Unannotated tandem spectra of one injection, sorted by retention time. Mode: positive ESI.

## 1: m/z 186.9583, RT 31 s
97.969 450
113.964 165
114.974 371
117.972 157
118.948 113
119.952 263
128.950 251
135.948 126
136.955 117
140.985 110
141.959 198
145.931 124
146.961 348
159.968 999
163.941 518
177.984 117
181.950 704
186.961 123

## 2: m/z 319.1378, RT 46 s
89.059 96
127.078 40
133.089 143
163.027 68
177.036 46
180.857 46
192.943 40
206.998 44
211.189 34
246.895 43
255.224 44
261.136 100
261.226 40
265.897 37
291.939 46
304.145 43
317.218 58
319.138 999

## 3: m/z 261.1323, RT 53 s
95.087 101
144.032 119
162.899 87
209.953 55
236.049 98
251.943 87
261.130 999

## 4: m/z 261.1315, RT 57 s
118.942 118
128.072 73
146.061 151
150.136 143
160.906 159
201.926 98
225.167 147
228.985 184
238.065 139
244.936 102
255.003 118
261.134 999

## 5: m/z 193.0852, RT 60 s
100.946 44
134.068 55
135.049 148
162.089 79
166.982 63
168.947 63
168.994 74
174.977 74
175.111 59
181.953 50
186.940 94
190.956 89
193.085 999

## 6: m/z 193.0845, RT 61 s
87.043 84
131.062 73
134.060 81
135.044 84
148.987 119
149.077 62
150.092 227
164.982 151
165.032 89
168.950 62
174.987 59
175.099 86
178.055 86
181.953 43
193.083 999

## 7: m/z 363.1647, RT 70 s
133.089 65
213.013 78
224.941 67
227.060 69
237.011 56
249.981 65
253.081 69
260.893 82
274.154 75
297.024 89
297.145 99
305.225 63
325.221 121
337.208 82
339.222 132
341.225 58
341.880 63
363.160 999

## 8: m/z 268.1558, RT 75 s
98.986 81
134.943 115
135.048 74
146.991 115
169.926 95
171.021 111
178.923 95
191.072 95
218.032 128
224.913 162
229.018 108
238.997 84
249.066 115
266.084 95
268.152 999

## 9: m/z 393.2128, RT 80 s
133.087 89
133.102 86
146.981 124
149.025 231
167.920 86
183.012 81
195.048 102
205.991 83
220.041 118
233.929 70
248.033 72
325.143 91
327.173 126
329.183 81
334.777 75
347.189 183
391.210 137
393.212 999

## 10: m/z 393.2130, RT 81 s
113.129 88
139.997 88
149.024 107
199.172 76
224.049 59
245.082 80
250.040 76
285.113 61
306.973 69
322.940 93
330.909 135
337.827 78
337.953 80
347.187 63
348.194 120
363.835 76
391.143 67
393.207 999

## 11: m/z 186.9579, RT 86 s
105.935 141
117.980 200
118.942 138
119.966 97
123.082 103
123.944 238
128.950 235
137.989 113
138.070 132
141.125 125
141.964 285
144.081 85
146.962 225
153.957 257
159.968 197
163.940 410
163.967 106
181.953 999

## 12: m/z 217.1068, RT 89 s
93.066 77
97.062 72
99.046 75
101.061 85
111.043 90
117.972 62
123.079 52
143.998 72
146.960 122
147.066 70
152.078 120
155.072 107
191.143 92
212.961 75
217.104 999

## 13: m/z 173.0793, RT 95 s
95.053 135
104.011 118
113.938 220
122.022 155
129.090 167
133.971 122
143.994 114
149.022 114
150.002 114
150.017 163
150.982 110
154.966 204
155.073 151
173.079 999

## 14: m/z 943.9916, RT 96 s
285.188 64
331.220 73
370.874 49
490.394 88
585.131 75
649.868 26
678.962 26
687.537 49
689.963 40
772.983 60
814.940 51
873.859 66
912.461 29
926.463 31
937.473 62
943.991 999

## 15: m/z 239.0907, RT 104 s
89.063 42
133.088 178
151.098 111
169.943 28
170.943 36
181.045 62
181.949 19
188.932 57
196.965 41
210.103 43
212.096 51
220.095 22
220.214 51
231.932 35
233.908 33
239.092 999

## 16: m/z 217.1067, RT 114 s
79.050 37
84.961 58
102.066 83
106.967 62
111.042 152
115.073 50
155.070 128
166.911 48
173.082 251
183.957 74
184.936 46
193.927 57
214.029 53
217.105 999

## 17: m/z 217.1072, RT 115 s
108.962 88
111.041 182
113.962 79
144.988 88
149.007 119
155.073 175
160.987 59
162.007 61
173.080 459
173.946 38
174.981 81
192.939 92
192.968 103
199.090 72
212.953 45
217.105 999

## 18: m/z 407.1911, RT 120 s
112.053 117
210.922 99
256.925 69
309.883 75
310.936 87
320.827 87
322.228 87
336.843 87
339.216 237
340.227 150
341.251 150
345.219 96
349.142 75
349.189 102
355.228 75
381.866 120
385.835 90
407.189 999

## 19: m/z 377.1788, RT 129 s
109.104 105
196.125 89
215.079 97
223.132 142
227.199 75
229.071 86
285.173 81
311.845 86
313.131 78
334.852 72
337.182 75
348.187 72
353.184 105
355.195 201
365.883 124
375.195 78
375.252 81
377.176 999

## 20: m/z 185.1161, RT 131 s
114.967 65
116.974 67
117.979 185
125.961 73
131.977 65
136.956 63
138.088 80
145.930 65
153.047 57
153.957 92
159.969 92
160.967 65
161.910 78
166.957 57
178.975 120
179.989 84
181.949 67
185.117 999

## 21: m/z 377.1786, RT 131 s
120.090 71
151.113 83
187.059 67
193.005 79
208.028 65
211.127 67
213.024 61
240.080 71
312.918 69
319.180 67
335.164 90
337.183 87
344.133 67
351.159 59
353.197 161
355.194 183
371.160 87
377.181 999

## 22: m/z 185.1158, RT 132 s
93.958 104
114.968 101
115.950 98
115.963 96
115.998 70
116.976 174
117.980 78
126.959 125
129.978 101
143.959 70
160.969 93
161.968 98
163.940 93
177.982 110
178.999 87
179.954 110
182.989 139
185.116 999

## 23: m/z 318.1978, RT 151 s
80.055 373
81.057 45
81.070 45
87.042 63
89.060 734
90.064 100
102.054 49
102.070 275
124.081 292
133.087 999
149.038 90
155.100 79
169.088 41
177.113 135
221.138 56
270.214 72
301.156 90
315.668 44

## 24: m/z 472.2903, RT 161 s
80.057 51
87.046 326
89.060 999
90.064 69
102.068 64
111.074 80
124.082 269
133.087 467
146.096 92
149.023 70
155.101 130
164.115 72
177.113 399
193.049 178
199.128 78
221.138 54
469.247 75
470.249 108

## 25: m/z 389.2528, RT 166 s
89.061 183
95.090 33
104.961 82
107.085 36
109.064 35
129.056 36
133.087 102
149.025 65
163.029 33
212.057 36
225.054 43
267.102 54
289.141 39
314.821 35
355.130 45
371.194 43
387.201 999
389.253 965

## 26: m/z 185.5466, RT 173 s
93.037 57
95.085 71
98.022 69
107.072 260
122.063 149
123.120 78
125.081 77
126.095 55
134.048 59
136.077 580
137.020 84
139.006 78
152.055 78
160.973 65
165.011 57
166.022 999
167.140 63
179.981 100

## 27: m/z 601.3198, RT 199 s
89.059 55
99.080 28
115.075 20
117.091 388
118.097 28
133.082 19
168.106 21
175.132 60
185.139 20
233.170 21
243.135 19
277.135 21
334.193 19
407.297 18
431.233 21
598.826 23
599.265 77
601.320 999

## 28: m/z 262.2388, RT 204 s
88.075 63
152.174 139
156.177 45
214.217 90
220.219 35
236.057 59
262.236 999

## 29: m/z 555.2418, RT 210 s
105.072 72
117.072 77
119.085 45
131.088 135
133.088 71
133.104 49
135.121 36
143.088 42
145.102 36
171.142 64
173.132 163
174.134 43
177.112 43
373.206 70
433.221 99
495.218 107
553.262 999
555.242 948

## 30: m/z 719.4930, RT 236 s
81.071 54
133.086 49
135.116 81
159.120 42
173.134 41
195.137 55
199.172 112
200.177 41
221.156 64
229.195 53
247.169 65
261.189 60
339.267 87
355.261 133
357.281 999
358.283 199
373.271 133
375.294 55

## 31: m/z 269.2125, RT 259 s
81.069 79
98.986 67
108.089 57
116.995 76
127.112 41
151.146 55
155.107 81
173.132 72
191.178 48
205.929 81
210.219 110
213.116 55
223.211 184
226.248 53
269.210 999

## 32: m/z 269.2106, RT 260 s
81.072 89
95.086 179
98.985 271
109.103 97
117.001 79
121.067 71
127.112 84
137.135 121
149.101 82
208.182 89
230.212 71
269.210 999

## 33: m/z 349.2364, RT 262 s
81.072 24
98.976 21
99.081 24
135.115 18
145.048 21
151.149 69
161.094 20
161.117 22
193.189 21
210.194 26
245.212 23
287.701 30
291.173 27
291.205 24
303.243 25
323.817 20
347.160 28
349.233 999

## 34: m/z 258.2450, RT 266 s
85.108 22
87.063 23
95.088 34
97.100 29
113.096 26
115.076 28
150.141 16
212.240 15
228.237 17
230.218 9
230.250 328
231.254 54
240.234 104
241.231 17
258.245 999

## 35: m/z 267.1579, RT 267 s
98.986 307
99.082 59
130.977 54
154.083 118
211.095 57
223.184 137
245.078 97
265.179 71
267.156 999

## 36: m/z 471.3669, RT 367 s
469.315 149
471.367 999

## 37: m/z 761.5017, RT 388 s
89.063 9
157.100 9
171.139 8
175.135 12
193.049 17
237.076 13
283.269 30
284.271 24
311.295 38
312.297 29
407.187 11
451.208 18
452.218 11
477.225 10
703.498 33
704.498 19
757.570 9
761.501 999

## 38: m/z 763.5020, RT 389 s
89.060 26
133.089 32
227.201 20
311.296 999
451.218 42
703.500 51
761.423 24
761.502 900
763.501 774

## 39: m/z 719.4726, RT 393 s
79.054 12
87.045 20
89.061 14
133.089 31
171.140 11
177.111 13
227.204 23
311.294 236
391.133 17
407.186 12
575.506 24
659.483 33
660.479 12
661.470 13
716.446 11
717.374 16
717.475 494
719.473 999

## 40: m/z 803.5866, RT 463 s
98.983 22
147.115 8
171.141 8
177.113 10
283.259 7
284.269 10
309.193 7
311.299 15
367.359 28
368.363 49
369.365 17
435.363 8
463.255 10
799.633 15
800.536 11
800.638 24
801.571 55
803.588 999

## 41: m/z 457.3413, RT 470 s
107.090 56
142.123 135
149.085 57
154.047 57
155.072 76
185.120 65
205.124 60
289.162 51
309.271 62
345.286 59
380.350 65
399.355 51
438.389 56
438.441 62
454.504 56
455.220 79
455.323 60
457.340 999

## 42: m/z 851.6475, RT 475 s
149.025 42
199.173 73
227.202 999
228.204 144
255.233 937
256.238 107
271.226 31
283.263 75
808.003 54
809.009 21

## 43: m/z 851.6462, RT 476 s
95.086 21
127.148 24
149.025 29
199.170 200
200.173 21
227.202 916
228.204 131
255.233 999
256.237 192
257.246 28
283.266 190
284.265 39
419.328 25
807.998 65
808.993 24

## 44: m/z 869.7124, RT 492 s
98.985 999
116.994 88
185.156 20
267.174 251
283.266 59
311.296 114
435.360 252
436.365 73

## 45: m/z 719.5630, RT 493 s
199.168 57
227.202 913
228.206 140
229.207 26
255.234 999
256.235 165
257.241 31
283.263 78
309.282 62
577.522 81
579.522 22

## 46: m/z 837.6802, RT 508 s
227.201 400
228.205 48
255.233 614
256.235 123
283.265 882
284.268 602
285.272 278
286.274 18
311.296 521
312.299 558
313.302 209
314.306 19
835.582 19
837.679 999

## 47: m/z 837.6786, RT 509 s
117.091 28
199.171 46
227.202 679
228.205 113
255.233 585
256.236 95
283.264 999
284.267 457
285.271 160
311.295 373
312.299 375
313.301 151
314.309 22
837.679 503

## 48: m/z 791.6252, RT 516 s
117.093 22
199.171 110
227.202 996
228.206 145
255.233 698
256.238 101
283.265 999
284.268 199
285.268 26
311.296 146
312.301 21

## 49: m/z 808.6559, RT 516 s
95.088 49
97.104 54
117.092 129
175.130 46
199.166 112
227.203 871
228.205 62
255.232 627
256.236 135
283.265 999
284.268 177
285.269 43
309.277 45
311.296 265
791.633 43
805.579 67
806.604 55
808.651 724

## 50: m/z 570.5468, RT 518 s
81.070 32
95.086 47
109.103 56
266.284 136
280.302 35
283.261 41
284.299 253
285.307 47
286.276 37
298.319 42
302.302 67
534.528 178
535.524 34
552.467 43
552.535 999
553.537 404
554.539 68
570.545 597

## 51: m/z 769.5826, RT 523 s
93.069 5
117.093 9
167.071 7
175.131 13
227.207 16
228.206 10
255.231 9
283.264 15
284.273 20
311.297 30
312.297 6
513.336 8
765.613 16
766.626 15
767.602 7
767.642 5
769.582 999

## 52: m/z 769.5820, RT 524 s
87.048 8
98.987 9
133.086 8
167.077 7
175.133 7
227.201 39
228.201 6
255.231 7
283.262 23
284.270 9
309.279 13
311.293 41
312.295 9
385.354 23
541.371 6
709.107 7
766.618 6
769.581 999

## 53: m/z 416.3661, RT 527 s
91.059 19
122.076 25
123.079 39
150.070 86
150.956 20
151.076 846
152.082 42
161.058 27
177.087 47
191.109 295
192.114 21
205.125 40
311.295 36
414.372 36
416.365 999

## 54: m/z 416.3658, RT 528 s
83.087 19
95.088 26
122.072 17
123.082 50
135.082 29
149.099 21
150.069 98
151.076 813
152.081 78
164.085 19
165.092 19
177.092 86
178.094 17
187.111 18
191.108 161
205.122 59
416.366 999

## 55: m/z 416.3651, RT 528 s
81.070 16
122.074 14
123.082 53
135.082 32
137.062 16
150.069 76
151.076 710
152.081 88
163.076 21
176.085 15
177.092 93
178.092 17
191.109 139
192.113 33
205.123 55
219.135 15
416.367 999

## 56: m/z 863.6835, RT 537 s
227.203 91
228.206 21
255.233 999
256.237 147
283.264 888
284.268 171
311.296 88
312.301 33

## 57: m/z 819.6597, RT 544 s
227.202 163
255.233 915
256.237 136
283.265 999
284.267 164
311.296 140
312.301 35

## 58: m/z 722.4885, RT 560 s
251.045 157
307.109 79
327.078 501
328.082 57
383.140 217
384.143 72
439.203 370
440.206 99
495.264 802
496.272 371
497.271 62
551.323 322
552.335 96
607.387 313
608.393 119
663.451 999
664.454 545
685.426 68

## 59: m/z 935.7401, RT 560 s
255.233 188
256.232 31
283.264 999
284.266 158
311.296 203
312.299 25

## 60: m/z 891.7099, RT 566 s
255.232 177
256.237 26
283.263 999
284.266 169
311.295 181
312.298 28
327.288 27
415.338 23

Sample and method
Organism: Homo sapiens
Instrument: maXis
Material: feces (swab extract)
Method: RP C18 LC-MS/MS positive, maXis qTOF
Extract: 90% ethanol
Dataset: AMG 500 antibiotics 09222016
Tags: Fecal, American Gut, antibiotic
